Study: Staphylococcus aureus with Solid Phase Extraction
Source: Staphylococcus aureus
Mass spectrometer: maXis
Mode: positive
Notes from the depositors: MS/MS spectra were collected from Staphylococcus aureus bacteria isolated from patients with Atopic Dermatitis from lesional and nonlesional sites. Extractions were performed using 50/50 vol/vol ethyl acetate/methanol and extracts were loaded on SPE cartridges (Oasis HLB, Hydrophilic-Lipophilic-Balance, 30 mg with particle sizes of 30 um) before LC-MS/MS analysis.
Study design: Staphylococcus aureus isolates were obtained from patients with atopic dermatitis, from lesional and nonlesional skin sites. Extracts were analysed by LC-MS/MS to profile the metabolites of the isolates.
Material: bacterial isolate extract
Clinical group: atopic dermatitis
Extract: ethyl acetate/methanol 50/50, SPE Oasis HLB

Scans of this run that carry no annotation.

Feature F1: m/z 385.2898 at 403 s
(98.9170 : 29)
(111.1194 : 23)
(198.0559 : 19)
(311.2881 : 6)
(361.1636 : 20)
(385.2910 : 100)

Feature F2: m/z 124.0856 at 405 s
(115.9991 : 13)
(124.0866 : 100)

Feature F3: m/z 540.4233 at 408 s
(154.0152 : 46)
(283.2598 : 47)
(284.2533 : 44)
(300.2873 : 41)
(300.8711 : 23)
(340.3195 : 100)
(341.3176 : 26)
(386.2462 : 38)
(528.2411 : 32)

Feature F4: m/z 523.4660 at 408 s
(137.1318 : 17)
(207.2082 : 12)
(209.0132 : 7)
(209.0368 : 12)
(335.1891 : 8)
(461.1377 : 13)
(495.7960 : 8)
(518.3694 : 7)
(523.4694 : 100)

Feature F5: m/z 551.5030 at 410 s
(223.1471 : 6)
(243.1392 : 11)
(272.9155 : 18)
(319.9313 : 9)
(348.9618 : 11)
(527.0032 : 12)
(549.0414 : 8)
(551.5073 : 100)

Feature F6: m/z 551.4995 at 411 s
(95.0831 : 20)
(109.0976 : 10)
(184.9462 : 13)
(189.1166 : 10)
(206.9773 : 9)
(305.2232 : 9)
(321.9313 : 11)
(333.0349 : 9)
(431.4848 : 11)
(434.3245 : 9)
(518.5042 : 9)
(539.9999 : 14)
(549.3068 : 8)
(551.5025 : 100)

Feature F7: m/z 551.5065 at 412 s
(133.9669 : 16)
(203.1049 : 15)
(237.9851 : 20)
(265.0509 : 23)
(321.9354 : 13)
(435.0179 : 14)
(441.2690 : 15)
(446.9935 : 13)
(454.2259 : 22)
(489.3187 : 14)
(490.3053 : 19)
(509.2822 : 100)
(510.2803 : 21)
(511.2756 : 21)

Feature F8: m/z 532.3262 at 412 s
(102.0904 : 25)
(212.1801 : 8)
(311.2901 : 33)
(328.9085 : 13)
(330.6691 : 6)
(408.3380 : 17)
(448.9084 : 9)
(489.2872 : 8)
(516.2267 : 9)
(530.3190 : 8)
(532.3215 : 100)

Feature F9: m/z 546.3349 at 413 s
(263.0420 : 29)
(281.0466 : 8)
(319.1040 : 34)
(320.1109 : 24)
(321.1268 : 7)
(375.1721 : 100)
(376.1199 : 13)
(376.1447 : 11)
(376.1799 : 23)
(431.2328 : 35)
(432.2500 : 17)
(487.3044 : 74)
(488.3011 : 42)
(509.2686 : 8)

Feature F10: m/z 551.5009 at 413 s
(235.2424 : 6)
(243.9409 : 9)
(321.9110 : 6)
(453.2129 : 5)
(470.3014 : 9)
(488.3673 : 9)
(489.3090 : 9)
(499.1266 : 6)
(509.1714 : 8)
(509.2137 : 8)
(509.2927 : 31)
(510.2741 : 24)
(548.5001 : 5)
(551.5050 : 100)

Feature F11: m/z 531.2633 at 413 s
(311.2856 : 11)
(375.1707 : 17)
(431.2415 : 6)
(434.2595 : 7)
(488.2973 : 6)
(513.9606 : 4)
(521.2031 : 6)
(531.2585 : 100)

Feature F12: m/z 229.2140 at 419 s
(82.9421 : 3)
(101.0613 : 10)
(103.0681 : 10)
(108.0838 : 9)
(117.0889 : 7)
(119.0818 : 8)
(125.0962 : 8)
(139.1080 : 8)
(191.1739 : 7)
(211.1466 : 8)
(229.2121 : 100)

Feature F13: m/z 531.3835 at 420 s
(95.0084 : 18)
(301.2160 : 13)
(432.0914 : 10)
(492.3113 : 8)
(531.3878 : 100)

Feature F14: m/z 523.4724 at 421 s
(95.0874 : 79)
(112.1170 : 69)
(137.1347 : 83)
(138.1288 : 57)
(311.9050 : 24)
(356.0175 : 17)
(436.2446 : 73)
(463.1747 : 35)
(509.4010 : 100)

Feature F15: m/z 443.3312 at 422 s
(266.8382 : 6)
(320.1147 : 11)
(403.1513 : 8)
(424.0392 : 7)
(425.2861 : 6)
(443.3284 : 100)

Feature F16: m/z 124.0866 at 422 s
(115.9602 : 8)
(124.0848 : 100)

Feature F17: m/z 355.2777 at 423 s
(97.0467 : 10)
(115.0073 : 9)
(148.0824 : 6)
(222.0524 : 7)
(309.2174 : 5)
(314.9792 : 2)
(315.1541 : 2)
(330.7358 : 2)
(331.3027 : 14)
(332.3028 : 18)
(355.2771 : 100)

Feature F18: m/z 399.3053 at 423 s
(151.1442 : 10)
(225.2170 : 8)
(361.3030 : 6)
(380.9348 : 9)
(399.3076 : 100)

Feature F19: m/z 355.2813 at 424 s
(95.0150 : 10)
(147.0858 : 10)
(313.2903 : 8)
(314.3052 : 8)
(315.2844 : 3)
(331.2715 : 5)
(331.3014 : 36)
(332.2717 : 7)
(332.2986 : 25)
(332.7244 : 3)
(349.3045 : 2)
(355.2805 : 100)

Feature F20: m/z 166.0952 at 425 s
(124.0808 : 21)
(125.0836 : 19)
(166.0961 : 100)

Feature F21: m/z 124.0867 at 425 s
(98.0624 : 14)
(124.0858 : 100)

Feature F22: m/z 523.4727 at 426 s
(97.0631 : 17)
(270.1320 : 18)
(348.0396 : 20)
(353.2490 : 7)
(385.2263 : 12)
(470.8173 : 15)
(488.9806 : 10)
(521.2534 : 23)
(523.4708 : 100)

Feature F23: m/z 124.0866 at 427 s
(114.1760 : 3)
(124.0861 : 100)

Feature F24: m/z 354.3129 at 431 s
(123.1174 : 34)
(148.0880 : 33)
(182.1899 : 38)
(200.8592 : 32)
(297.1306 : 29)
(319.0222 : 32)
(331.2815 : 37)
(331.3113 : 57)
(331.3279 : 51)
(332.2969 : 67)
(338.3468 : 32)
(349.3103 : 24)
(352.1420 : 33)
(354.3170 : 100)

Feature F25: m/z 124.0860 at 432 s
(102.9635 : 14)
(124.0835 : 100)

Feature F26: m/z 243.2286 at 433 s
(85.1001 : 100)
(117.0881 : 68)

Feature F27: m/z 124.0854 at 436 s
(124.0083 : 14)
(124.0346 : 7)
(124.0522 : 8)
(124.0867 : 100)
(124.1505 : 4)

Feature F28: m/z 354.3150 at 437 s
(111.0816 : 52)
(147.0838 : 40)
(230.0461 : 55)
(249.1758 : 27)
(261.1811 : 30)
(280.9908 : 24)
(298.1357 : 34)
(308.8966 : 32)
(310.3152 : 53)
(313.2932 : 61)
(314.2406 : 36)
(315.2865 : 28)
(331.2904 : 100)
(332.2981 : 69)

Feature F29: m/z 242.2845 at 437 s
(183.0781 : 100)
(184.1099 : 79)
(226.1870 : 58)

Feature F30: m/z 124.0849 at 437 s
(84.0378 : 14)
(124.0854 : 100)
